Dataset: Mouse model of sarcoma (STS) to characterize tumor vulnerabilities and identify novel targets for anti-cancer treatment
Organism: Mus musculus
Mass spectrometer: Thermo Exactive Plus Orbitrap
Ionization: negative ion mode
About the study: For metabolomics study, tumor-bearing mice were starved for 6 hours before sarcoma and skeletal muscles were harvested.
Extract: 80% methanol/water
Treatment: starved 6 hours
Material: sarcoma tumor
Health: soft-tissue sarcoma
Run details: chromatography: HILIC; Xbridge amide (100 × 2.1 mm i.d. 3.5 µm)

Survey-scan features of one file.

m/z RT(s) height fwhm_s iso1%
646.803 538 2.3e5 20 -
454.900 538 1.9e5 19 -
938.735 538 1.8e5 14 -
564.852 538 1.7e5 17 -
394.896 538 1.6e5 20 -
768.819 538 1.4e5 15 -
137.996 538 1.3e5 7 -
390.900 538 1.3e5 19 -
672.796 538 1.2e5 19 -
688.316 538 1.2e5 10 -
755.773 538 1.0e5 14 -
722.791 538 1.0e5 15 -
770.777 538 9.9e4 14 -
674.798 538 9.3e4 15 -
866.796 538 8.9e4 14 -
822.760 538 8.0e4 8 -
858.725 538 7.2e4 15 -
159.998 538 6.9e4 13 -
770.818 538 6.8e4 10 -
923.705 538 6.5e4 15 -
972.693 538 6.5e4 10 -
986.729 538 5.8e4 13 -
956.701 538 4.9e4 7 -
398.893 538 4.8e4 12 -
510.883 539 2.9e5 15 -
240.952 539 2.9e5 15 -
352.922 539 2.7e5 13 -
650.854 539 2.7e5 16 19
608.861 539 2.7e5 13 -
854.748 539 2.7e5 13 70
903.735 539 2.6e5 12 79
805.758 539 2.3e5 12 62
704.842 539 2.1e5 13 -
730.841 539 2.1e5 9 -
592.831 539 2.1e5 15 -
902.737 539 1.8e5 10 -
952.725 539 1.7e5 13 80
624.813 539 1.7e5 16 -
940.739 539 1.6e5 13 -
352.964 539 1.6e5 13 -
802.819 539 1.4e5 12 -
756.770 539 1.4e5 15 62
528.832 539 1.4e5 17 -
764.787 539 1.4e5 10 60
584.866 539 1.3e5 17 -
904.238 539 1.3e5 5 156
254.954 539 1.3e5 13 -
763.788 539 1.2e5 6 -
900.797 539 1.1e5 5 -
835.280 539 1.1e5 10 74
706.841 539 1.1e5 9 -
772.775 539 9.3e4 13 -
964.774 539 9.3e4 12 -
352.974 539 9.0e4 12 -
337.975 539 8.7e4 15 -
785.294 539 8.6e4 12 -
814.772 539 7.9e4 9 -
883.272 539 7.7e4 10 -
626.811 539 7.4e4 17 -
913.291 539 7.2e4 9 120
966.732 539 6.9e4 15 -
924.836 539 6.8e4 5 -
834.282 539 6.6e4 9 -
845.760 539 6.5e4 7 -
554.876 539 6.1e4 14 -
852.766 539 6.1e4 6 -
830.818 539 6.1e4 10 -
860.725 539 5.5e4 10 -
906.729 539 5.4e4 10 -
880.791 539 5.1e4 8 -
396.894 539 4.8e4 7 -
926.796 539 4.3e4 7 -
104.537 539 2.9e4 7 -
762.746 539 2.8e4 14 -
137.227 539 2.7e4 9 -
912.748 539 2.7e4 7 -
826.786 539 2.3e4 6 -
632.863 540 3.1e5 12 8
689.818 540 2.6e5 14 -
412.907 540 2.1e5 19 -
944.812 540 1.9e5 9 24
728.883 540 1.8e5 10 -
961.781 540 1.7e5 9 57
853.750 540 1.7e5 9 -
737.303 540 1.5e5 10 48
715.797 540 1.4e5 15 45
736.304 540 1.2e5 8 -
492.873 540 1.2e5 19 -
951.729 540 1.1e5 12 -
826.859 540 1.1e5 9 -
982.249 540 9.6e4 9 64
933.259 540 8.9e4 6 159
863.803 540 8.6e4 9 53
687.317 540 8.0e4 10 -
813.775 540 7.0e4 7 -
942.734 540 6.6e4 7 -
108.975 540 5.8e4 8 -
862.763 540 5.3e4 7 -
496.870 540 5.1e4 7 -
202.939 540 5.0e4 8 -
